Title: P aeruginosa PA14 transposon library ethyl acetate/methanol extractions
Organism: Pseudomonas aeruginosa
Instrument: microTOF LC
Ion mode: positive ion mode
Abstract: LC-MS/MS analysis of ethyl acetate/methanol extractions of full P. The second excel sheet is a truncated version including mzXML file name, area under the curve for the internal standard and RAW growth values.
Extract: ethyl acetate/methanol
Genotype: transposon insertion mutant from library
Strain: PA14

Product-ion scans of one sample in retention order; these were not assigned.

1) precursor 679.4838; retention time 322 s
85.0322 117
135.1196 138
153.1322 647
163.1529 380
171.1423 719
181.1633 999
199.1729 808
239.0935 181
257.1080 99
275.1169 144

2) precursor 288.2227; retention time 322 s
147.0683 172
175.0679 884
176.0691 169
186.0599 982
186.9573 109
188.0742 349
189.0788 180
202.0896 186
209.8613 112
286.1822 999

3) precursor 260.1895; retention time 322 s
104.0523 124
146.0619 156
147.0678 275
148.0749 170
159.0687 234
174.0564 137
175.0651 999
176.0677 280
188.0704 220
200.1060 147

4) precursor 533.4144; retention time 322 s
97.0671 314
135.1187 242
137.1359 196
153.1299 999
161.1373 308
163.1545 161
171.1428 487
179.1488 158
181.1633 325
199.1719 167

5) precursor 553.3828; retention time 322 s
187.0653 146
211.1349 648
212.1506 189
223.1690 120
245.1587 116
298.2172 112
357.1957 999
358.1957 352
407.2790 776
408.2722 266

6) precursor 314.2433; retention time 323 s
146.0651 222
165.9180 155
175.0668 999
176.0607 155
188.0757 307
189.0782 124
223.8743 202
272.2083 206
296.3379 148
312.2076 206

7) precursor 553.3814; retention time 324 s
169.0524 157
187.0605 96
211.1327 467
292.1278 106
357.1920 999
394.1707 132
407.2796 997
408.2873 367
409.2948 225
434.1660 85

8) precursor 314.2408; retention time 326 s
146.0799 229
159.0762 201
160.0714 395
175.0664 999
176.0770 409
186.0583 735
188.0800 444
189.0757 243
200.0712 707
228.0992 257

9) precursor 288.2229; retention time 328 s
132.0507 86
144.0838 124
147.0724 275
159.0768 99
175.0680 602
176.0702 82
186.0596 999
188.0717 311
200.0727 101
286.1838 909

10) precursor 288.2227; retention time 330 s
146.0633 180
147.0682 224
159.0681 299
174.0568 168
175.0656 999
176.0723 155
186.0587 501
187.0576 125
188.0703 143
286.1844 672

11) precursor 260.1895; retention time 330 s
134.0583 114
146.0573 219
159.0713 251
175.0675 999
176.0654 219
177.0771 133
186.0546 219
189.0661 125
202.0946 118
245.1186 145

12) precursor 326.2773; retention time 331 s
159.0730 999
160.0671 482
172.0776 646
173.0920 505
181.0604 470
184.0774 658
185.0880 811
190.0320 670
214.1117 458
231.0553 494

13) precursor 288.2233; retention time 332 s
146.0656 159
159.0686 109
172.0766 146
175.0644 733
176.0730 223
186.0599 944
188.0776 216
189.0799 184
214.1124 146
286.1859 999

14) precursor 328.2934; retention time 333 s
159.0681 343
168.0832 128
172.0807 461
173.0877 122
184.0788 193
198.0912 104
203.0289 93
230.1163 89
271.1227 175
326.2521 999

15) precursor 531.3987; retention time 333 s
95.0906 88
109.1067 79
119.0898 89
135.1203 244
137.1356 263
153.1314 999
154.1323 133
161.1344 463
171.1403 554
179.1445 470

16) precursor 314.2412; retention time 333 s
120.0462 413
146.0600 426
175.0638 759
176.0724 479
186.0605 999
188.0744 786
213.1148 453
229.1118 413
271.1855 399
299.1203 399

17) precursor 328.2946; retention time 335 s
130.0662 102
159.0681 416
160.0832 154
172.0802 94
173.0938 146
175.0725 139
184.0793 188
185.0881 84
231.1232 104
326.2538 999

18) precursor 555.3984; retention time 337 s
169.0493 113
211.1337 405
212.1391 130
239.1648 245
357.1906 570
383.2209 140
385.2171 148
409.2964 999
410.2983 255
553.3365 247

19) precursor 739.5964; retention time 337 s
135.1159 22
211.1376 137
229.1507 26
376.9626 25
380.3612 21
381.2672 999
382.2626 133
396.0215 29
426.6557 24
460.7267 35

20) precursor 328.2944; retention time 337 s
159.0725 162
160.0753 101
172.0825 227
184.0787 222
185.0885 173
186.0933 117
214.1334 79
217.0789 49
253.1069 49
326.2508 999

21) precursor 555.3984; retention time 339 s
169.0503 145
211.1342 723
239.1653 326
313.1019 120
357.1923 915
358.1953 138
385.2227 155
386.2241 155
409.2931 999
410.2972 252

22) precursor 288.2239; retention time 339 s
146.0649 295
147.0703 175
159.0686 110
175.0669 999
176.0697 191
186.0568 905
187.0623 152
188.0736 315
202.0854 133
286.1860 672

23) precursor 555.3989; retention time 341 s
187.0654 153
211.1328 563
239.1689 433
313.1010 144
357.1921 622
358.1953 175
385.2192 310
409.2960 999
410.2924 222
423.2068 179

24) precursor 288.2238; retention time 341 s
146.0663 299
159.0714 142
160.0834 237
175.0661 999
185.0882 119
186.0594 722
187.0636 428
188.0737 446
202.0888 235
286.1900 859

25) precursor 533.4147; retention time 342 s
135.1201 243
139.1136 79
143.1067 73
153.1292 999
154.1359 75
163.1510 382
171.1422 355
181.1625 753
182.1649 75
199.1727 287

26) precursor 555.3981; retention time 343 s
211.1335 717
212.1331 118
239.1662 402
240.1693 57
357.1905 720
358.1939 221
385.2222 165
409.2968 999
410.2985 373
537.3448 63

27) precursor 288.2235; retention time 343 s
146.0575 227
147.0701 224
175.0658 844
176.0680 181
186.0576 780
188.0770 262
189.0781 280
201.0813 204
202.0871 347
286.1839 999

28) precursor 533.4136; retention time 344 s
97.0672 174
111.1257 155
135.1212 274
153.1302 999
154.1315 93
163.1514 344
171.1424 267
181.1623 794
182.1635 184
199.1736 347

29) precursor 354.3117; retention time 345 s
159.0765 407
160.0588 301
172.0801 999
173.0854 212
184.0764 301
186.0987 407
200.1147 194
242.1633 265
301.1077 283
352.2676 858

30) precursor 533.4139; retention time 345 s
95.0877 83
97.0700 146
135.1208 347
153.1307 999
154.1339 113
163.1522 969
164.1557 108
171.1397 533
181.1622 852
199.1724 511

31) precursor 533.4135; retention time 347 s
107.0902 115
111.1193 86
135.1200 418
153.1305 999
154.1361 114
163.1508 775
171.1418 515
181.1626 976
182.1643 108
199.1726 433

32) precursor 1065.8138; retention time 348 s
153.1293 330
171.1410 999
181.1615 438
189.1506 272
199.1726 843
200.1769 171
217.1832 264
293.1283 280
369.3027 156
387.3115 277

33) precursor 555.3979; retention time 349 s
211.1322 460
239.1697 181
268.1701 165
270.1885 128
357.1928 627
358.1818 109
385.2196 181
409.2973 999
410.2877 247
411.3107 123

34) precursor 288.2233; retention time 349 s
159.0682 183
162.0566 147
174.0553 216
175.0661 999
176.0722 111
186.0583 641
188.0694 306
189.0739 170
227.1280 103
286.1829 497

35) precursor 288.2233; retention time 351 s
147.0696 207
159.0684 308
175.0679 883
176.0689 263
186.0587 852
188.0740 466
189.0791 237
200.0850 229
202.0852 176
286.1850 999

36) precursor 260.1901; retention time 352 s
132.0802 162
147.0680 155
158.0651 141
159.0704 232
172.0742 148
175.0674 999
176.0689 197
187.0680 162
188.0742 169
235.1326 155

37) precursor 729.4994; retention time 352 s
239.1657 247
315.1077 999
316.1118 154
333.1108 183
437.3219 924
438.3208 355
531.2819 229
583.3848 269
685.4563 240
686.4155 133

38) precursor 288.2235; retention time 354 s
147.0771 94
160.0342 91
172.0821 182
175.0659 999
176.0741 182
184.0827 116
186.0609 765
188.0731 364
198.0902 177
286.1824 684

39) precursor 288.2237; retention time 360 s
146.0645 202
147.0694 349
175.0664 779
176.0704 243
186.0568 536
188.0748 271
198.0885 177
200.0799 171
228.0992 115
286.1822 999

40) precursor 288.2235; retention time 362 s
146.0662 219
147.0650 171
159.0685 157
162.0650 168
175.0656 999
176.0708 486
186.0640 648
187.0626 174
188.0757 345
286.1803 606

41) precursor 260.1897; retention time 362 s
104.0521 254
146.0638 575
147.0680 483
159.0719 212
161.0523 525
162.0569 618
175.0696 999
186.0604 220
187.0965 262
189.0809 296

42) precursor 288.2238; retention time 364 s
146.0668 180
147.0704 366
175.0670 999
176.0703 239
186.0573 425
188.0739 273
198.0936 165
202.0917 155
228.1194 146
286.1861 345

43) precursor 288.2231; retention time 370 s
146.0654 299
157.0490 143
159.0731 136
175.0652 999
179.0757 136
186.0599 992
187.0546 272
188.0705 207
202.0943 139
286.1828 754

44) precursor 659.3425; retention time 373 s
225.8812 605
227.0995 575
285.2398 636
288.1972 696
316.1572 878
391.1686 999
551.3206 515
610.6934 666

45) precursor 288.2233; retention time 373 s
146.0669 293
159.0685 176
162.0569 160
175.0670 758
176.0774 195
186.0582 999
188.0753 453
219.1211 133
273.2149 148
286.1855 898

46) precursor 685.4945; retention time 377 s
168.0101 531
234.0786 468
327.2357 425
439.2285 446
496.2965 999
682.5034 489

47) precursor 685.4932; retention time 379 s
211.0997 879
423.1720 959
441.2064 999
471.2372 839
552.3608 919

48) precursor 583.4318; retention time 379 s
239.1710 617
286.1875 470
287.1696 193
326.2668 193
328.1231 161
354.0891 202
385.2265 865
385.3457 161
386.2323 170
437.3247 999

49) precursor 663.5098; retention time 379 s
251.0514 143
383.1440 459
439.2032 605
440.1996 169
495.2604 999
496.2675 218
551.3282 501
552.3289 163
607.3921 146
608.3838 150

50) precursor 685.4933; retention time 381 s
328.2273 789
410.1870 657
440.2104 473
496.2545 421
497.2694 657
502.3855 500
527.4650 999
543.4240 526
552.3397 552

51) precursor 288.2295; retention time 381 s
146.0600 160
154.0676 160
175.0674 797
184.0878 147
186.0592 355
188.0741 423
200.0694 131
202.0889 186
273.2093 202
286.1812 999

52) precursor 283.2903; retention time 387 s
81.0761 151
107.0621 211
149.1352 158
158.1298 111
183.0773 117
186.0606 432
188.0768 171
196.0693 201
198.1006 144
226.1029 999

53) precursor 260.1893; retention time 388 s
95.0868 322
130.0665 263
146.0653 263
147.0713 449
159.0690 500
162.0574 203
174.0454 203
175.0654 999
186.0876 263
242.1641 195

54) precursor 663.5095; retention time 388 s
289.0199 120
383.1420 495
439.2048 534
440.2065 313
495.2708 999
496.2705 245
551.3314 885
552.3364 204
607.3888 792
608.3967 248

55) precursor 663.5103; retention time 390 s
383.1409 254
384.1367 92
439.2085 695
440.2072 163
495.2703 999
496.2665 427
551.3320 627
552.3351 286
607.3906 294
608.3943 134

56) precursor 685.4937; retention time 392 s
165.0486 940
288.1972 794
328.2161 794
331.0979 940
333.0377 882
340.2890 764
388.7351 882
440.2293 823
495.2485 999
665.4744 999

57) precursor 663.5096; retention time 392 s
327.0793 193
383.1410 435
385.1365 200
439.2054 602
495.2660 999
496.2690 242
551.3317 954
552.3336 364
607.3960 400
608.4012 216

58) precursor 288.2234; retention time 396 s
105.0295 263
130.0659 226
146.0652 408
175.0647 992
177.0708 321
186.0588 999
188.0782 598
198.0996 226
202.0839 233
286.1870 511

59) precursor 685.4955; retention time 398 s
130.0078 695
144.0839 717
441.2103 826
496.3459 587
497.2715 587
549.4885 608
608.3874 804
609.4175 999
657.2936 760
664.3888 652

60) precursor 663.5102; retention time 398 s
327.0802 199
383.1563 195
439.2040 440
440.2022 306
495.2659 999
496.2651 230
551.3316 528
552.3259 256
607.3916 266
608.4061 96

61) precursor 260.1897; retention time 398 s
147.0833 297
172.0824 256
175.0672 999
176.0687 256
176.1364 215
186.0949 182
188.0728 512
191.0756 206
258.1456 347

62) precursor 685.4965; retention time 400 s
175.9585 666
316.2809 820
397.3017 820
440.2487 794
588.0955 999
609.4007 947
636.0426 947
665.4725 871
665.7356 845
671.9670 717

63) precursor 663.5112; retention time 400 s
327.0811 166
383.1418 419
384.1425 120
439.2058 644
495.2671 999
496.2708 378
551.3315 906
552.3323 476
607.3941 266
608.3934 126

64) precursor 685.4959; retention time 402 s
123.1243 541
286.1813 639
311.9434 409
440.2117 852
495.2768 655
498.2650 491
553.3234 999
580.6542 639
620.8794 442
671.1259 426

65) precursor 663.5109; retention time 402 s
327.0820 178
383.1427 319
439.2021 534
440.2028 187
495.2657 999
496.2695 308
551.3333 695
552.3353 394
607.3876 454
608.4006 134

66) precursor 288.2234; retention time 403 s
76.0596 194
146.0647 177
147.0756 363
174.0615 194
175.0633 707
176.0719 530
186.0564 318
187.0963 283
188.0765 186
286.1820 999

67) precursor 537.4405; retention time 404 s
258.1509 268
260.1692 999
286.1986 324
439.2944 268

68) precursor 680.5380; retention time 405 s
383.1313 282
439.2039 331
440.2015 337
495.2628 999
496.2686 216
551.3326 619
552.3301 360
607.3922 701
608.3952 183
663.4561 373

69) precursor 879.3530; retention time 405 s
172.1198 257
214.1187 60
217.1093 566
286.0444 58
360.7173 66
395.1621 67
471.1048 999
472.1087 213
473.1025 681
475.1154 74

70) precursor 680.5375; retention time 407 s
439.2104 768
495.2658 999
496.2749 427
497.2695 311
551.3367 588
552.3357 453
607.3875 626
608.4028 365
663.4542 338
664.4640 181

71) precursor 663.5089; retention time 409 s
327.0807 68
383.1371 224
439.2072 437
440.2048 104
495.2687 999
496.2706 189
551.3370 458
552.3325 274
607.3950 115
608.3978 106

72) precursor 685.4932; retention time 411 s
283.2738 724
308.1060 500
428.3163 999
497.2937 649
552.3181 474
553.3507 549
608.4160 649
610.3956 599
625.6236 474
656.3811 774

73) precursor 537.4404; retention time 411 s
185.0883 431
211.1006 292
369.2156 999
370.2110 507
371.2051 354
509.0240 415

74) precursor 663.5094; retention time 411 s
327.0853 66
383.1440 251
439.2072 429
440.2068 123
495.2680 999
496.2727 355
551.3316 549
552.3323 242
607.3940 207
608.3911 77

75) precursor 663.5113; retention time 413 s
327.0815 175
383.1434 556
384.1520 79
439.2076 793
440.2102 213
495.2690 999
496.2704 317
551.3301 574
552.3354 205
607.3962 225

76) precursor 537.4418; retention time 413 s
176.0691 500
177.1703 981
186.0954 393
259.1662 535
260.1681 767
261.1814 375
268.0456 339
286.1883 482
359.7984 482
369.2188 999

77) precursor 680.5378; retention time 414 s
383.1446 210
439.2072 600
495.2706 999
496.2697 299
497.2698 194
551.3328 811
552.3397 484
553.3365 155
607.3974 614
663.4540 487

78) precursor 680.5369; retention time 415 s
439.2008 610
440.2045 199
495.2679 999
496.2709 217
551.3258 482
552.3384 236
607.3911 748
608.3886 288
643.2811 214
663.4678 207

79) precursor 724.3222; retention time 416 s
667.2061 30
683.2328 158
684.2445 37
685.2311 66
685.4400 999
686.2516 33
686.4402 243

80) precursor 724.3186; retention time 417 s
359.0543 23
399.0818 39
415.1208 21
551.3383 23
667.2082 46
683.2381 186
684.2370 43
685.2322 75
685.4421 999
686.4461 254

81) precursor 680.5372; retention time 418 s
383.1472 211
439.2119 659
495.2687 999
496.2722 425
551.3324 624
552.3435 340
607.3984 617
608.4019 480
643.2932 308
663.4695 445

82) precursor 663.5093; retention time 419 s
327.0849 93
383.1445 258
439.2065 327
440.2036 106
495.2711 999
496.2741 221
551.3360 490
552.3369 201
607.3997 205
608.4054 92

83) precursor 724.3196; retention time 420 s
551.3326 36
667.2090 30
683.2409 160
684.2447 23
685.2292 75
685.4436 999
686.4470 207

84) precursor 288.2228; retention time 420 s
146.0624 504
159.0738 217
160.0924 261
175.0653 999
176.0703 235
186.0605 417
189.0783 295
200.0713 200
203.0940 278
286.1814 939

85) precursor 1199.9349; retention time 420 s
537.4023 999
538.4041 266
539.4023 71
577.3392 55
579.3403 29
685.4429 138
686.4434 66

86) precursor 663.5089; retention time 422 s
327.0838 113
383.1436 306
439.2070 259
440.2036 101
495.2664 891
496.2679 220
551.3289 999
552.3379 265
607.3919 244
608.3864 99

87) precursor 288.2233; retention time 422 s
147.0680 207
172.0866 197
174.0616 171
175.0617 466
184.0832 300
186.0593 999
202.0891 124
210.1010 129
244.1712 135
286.1820 797

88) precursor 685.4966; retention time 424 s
279.0294 659
311.2905 591
338.9962 568
354.3170 613
354.7971 659
553.3350 999
568.3395 636
608.4014 545
671.3234 659
673.4391 613

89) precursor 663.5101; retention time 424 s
383.1405 169
439.2017 541
440.2179 212
495.2674 999
496.2773 189
497.2838 181
551.3265 590
552.3322 319
607.4010 148
608.3945 227

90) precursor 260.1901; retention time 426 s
130.0660 422
146.0648 296
147.0751 237
159.0680 229
172.0742 192
175.0646 999
187.0702 192
188.0733 377
190.8027 311
258.1816 274

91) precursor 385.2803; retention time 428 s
102.0144 347
118.9754 79
160.9994 565
161.9980 29
162.9958 46
231.1023 64
273.1241 999
274.1252 173
275.1209 72

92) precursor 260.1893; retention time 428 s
103.0597 101
130.0712 128
146.0624 226
160.0750 134
174.0643 107
175.0662 999
176.0714 184
186.0657 152
188.0762 137
258.1487 161

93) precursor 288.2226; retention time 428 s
146.0600 194
147.0698 168
159.0720 211
162.0569 165
175.0690 615
186.0578 507
187.0645 148
188.0733 310
198.1000 151
286.1831 999

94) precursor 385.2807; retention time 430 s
102.0164 292
118.9771 99
120.9721 21
160.9977 660
162.0032 45
162.9920 52
231.1020 35
273.1247 999
274.1253 165
275.1186 66

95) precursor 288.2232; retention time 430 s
158.0669 175
172.0835 111
175.0674 999
176.0706 281
186.0587 723
188.0763 154
189.0807 126
200.0706 127
214.0955 115
286.1855 907

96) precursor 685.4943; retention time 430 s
173.0883 442
223.1316 692
258.0396 634
307.2011 461
333.6911 999
357.1567 500
403.2476 634
438.4287 384
597.3024 423
650.4193 423

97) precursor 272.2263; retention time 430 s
146.0578 158
159.0700 753
160.0757 153
161.0773 172
172.0819 971
173.0831 214
175.0665 237
184.0814 999
185.0853 195
270.1926 930

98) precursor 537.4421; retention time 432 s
208.1391 637
231.7742 510
247.2203 467
258.1888 786
294.1816 489
313.2870 659
369.2032 531
433.2928 850
495.3137 467
535.4163 999

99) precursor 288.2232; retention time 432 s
146.0654 276
147.0728 183
158.0662 149
159.0714 194
174.0606 154
175.0678 502
186.0615 999
187.0629 287
188.0759 176
286.1876 920

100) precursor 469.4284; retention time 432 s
172.1215 999
210.0840 187
300.2697 206
316.0800 206
370.3598 142
420.2957 245
429.3346 142
430.3258 161
467.3637 400
467.8046 206

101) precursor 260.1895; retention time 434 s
146.0674 104
147.0727 109
158.0615 47
159.0742 84
175.0672 999
176.0724 256
187.0715 51
188.0755 162
189.0821 106
258.1497 71

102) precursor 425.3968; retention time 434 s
149.0934 82
160.0921 65
189.1347 57
264.9876 55
279.1382 51
281.2616 53
393.2621 53
407.2902 57
409.2998 61
423.3334 999

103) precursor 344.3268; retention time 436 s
174.0955 76
203.8746 78
230.1622 188
244.1760 74
245.1909 110
258.1851 108
314.2496 235
328.2659 999
329.2752 361
330.2717 143

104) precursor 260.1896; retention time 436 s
146.0611 113
147.0714 181
159.0719 70
175.0656 999
176.0729 217
186.0982 62
188.0759 222
200.1150 64
230.0971 62
258.1581 77

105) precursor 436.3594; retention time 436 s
132.9829 941
145.1113 599
207.0267 999
219.9336 770
226.9654 656
324.2445 656
354.2341 714
368.3609 656
406.2727 742
420.2803 941

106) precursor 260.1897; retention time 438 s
146.0650 163
147.0677 175
159.0770 106
174.0613 99
175.0663 999
176.0662 108
186.0620 161
188.0715 123
244.1109 68
258.1575 101

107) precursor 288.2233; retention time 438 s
147.0741 216
159.0732 104
162.0523 109
174.0582 169
175.0650 666
176.0722 114
186.0591 957
188.0753 514
198.0943 104
286.1825 999

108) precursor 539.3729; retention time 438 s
158.9636 124
260.1747 193
286.1898 173
302.1698 157
441.2203 215
484.2917 134
491.1613 91
497.2794 999
498.2858 323
537.3809 183

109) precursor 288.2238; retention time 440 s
146.0602 201
147.0674 158
159.0729 150
161.0767 158
175.0656 999
176.0725 164
186.0571 821
187.0637 376
188.0732 201
286.1873 730

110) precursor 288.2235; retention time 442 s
144.0459 161
146.0519 175
147.0728 224
175.0712 794
186.0607 736
187.0648 175
188.0757 395
189.0811 234
202.0919 317
286.1846 999

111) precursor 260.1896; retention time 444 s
105.0361 133
146.0646 124
147.0740 292
162.0648 115
172.0908 137
173.0873 106
174.0660 146
175.0659 999
176.0679 270
188.0758 447

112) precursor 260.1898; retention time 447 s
146.0643 294
147.0675 459
159.0679 341
160.0744 170
175.0672 999
176.0744 323
188.0788 435
198.1082 135
219.1203 123
258.1751 200

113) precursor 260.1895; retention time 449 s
146.0639 65
147.0671 162
159.0710 83
175.0616 999
176.0674 202
186.0801 114
188.0677 94
189.0770 194
204.1007 120
258.1821 91

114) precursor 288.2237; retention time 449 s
128.0667 137
146.0639 380
158.0642 159
175.0657 632
176.0702 256
186.0562 614
187.0605 252
188.0680 181
224.1015 150
286.1805 999

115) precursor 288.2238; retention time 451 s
146.0611 288
147.0724 311
159.0957 153
175.0612 999
186.0577 612
188.0691 306
189.0793 144
200.0679 153
241.1307 166
286.1826 697

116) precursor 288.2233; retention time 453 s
133.0548 143
147.0654 139
175.0634 999
186.0541 827
188.0694 172
189.0700 180
201.0784 176
202.0949 206
248.7717 180
286.1812 801

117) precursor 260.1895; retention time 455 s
99.9375 81
132.0417 97
146.0617 76
147.0699 128
159.0662 274
175.0623 999
176.0677 232
187.0642 125
188.0673 76
198.1062 70

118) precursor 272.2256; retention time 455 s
144.0897 161
147.0737 167
159.0685 945
160.0727 538
168.0830 251
172.0736 371
184.0730 999
185.0829 401
198.0831 114
270.1888 425
